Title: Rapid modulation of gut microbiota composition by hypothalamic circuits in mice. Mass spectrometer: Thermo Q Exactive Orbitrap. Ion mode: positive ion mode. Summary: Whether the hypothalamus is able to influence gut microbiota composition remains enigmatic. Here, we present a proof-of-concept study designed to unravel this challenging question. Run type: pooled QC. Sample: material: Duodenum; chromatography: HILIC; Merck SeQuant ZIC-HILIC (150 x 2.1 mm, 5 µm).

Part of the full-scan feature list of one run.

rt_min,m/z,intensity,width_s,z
7.13,785.5805,2.5e5,10,-
7.13,85.0671,1.6e5,160,-
7.13,370.2218,1.5e5,13,-
7.13,428.2500,1.3e5,13,-
7.13,796.5475,1.3e5,13,1
7.13,848.5800,9.4e4,13,-
7.13,75.0569,9.2e4,16,-
7.13,172.1331,6.1e4,26,-
7.13,145.1081,6.0e4,29,-
7.13,142.1169,5.7e4,16,-
7.13,206.0481,5.5e4,23,-
7.13,129.0658,5.3e4,65,-
7.13,822.5607,5.2e4,13,-
7.13,359.1920,5.1e4,13,-
7.13,126.0662,4.9e4,62,-
7.13,135.0915,4.6e4,13,-
7.13,87.0552,4.4e4,91,-
7.13,170.1175,3.2e4,32,-
7.13,182.1540,3.0e4,45,-
7.13,165.1122,2.3e4,36,-
7.13,152.0647,2.2e4,42,-
7.19,88.0757,9.3e5,68,-
7.19,174.1237,7.7e5,13,-
7.19,358.2220,4.8e5,13,-
7.19,346.2221,4.4e5,16,-
7.19,174.1124,4.3e5,16,-
7.19,455.3223,2.6e5,13,1
7.19,111.0202,9.8e4,36,-
7.19,136.1121,3.7e4,68,-
7.19,97.0760,3.7e4,23,-
7.19,96.0443,2.9e4,42,-
7.19,72.0444,2.8e4,49,-
7.19,124.1121,2.6e4,23,-
7.24,379.2950,6.6e5,13,-
7.24,376.2250,4.7e5,16,1
7.24,233.1282,3.4e5,19,1
7.24,800.5798,3.0e5,16,1
7.24,202.1437,2.3e5,13,-
7.24,233.1518,1.2e5,13,-
7.24,798.5639,1.2e5,13,-
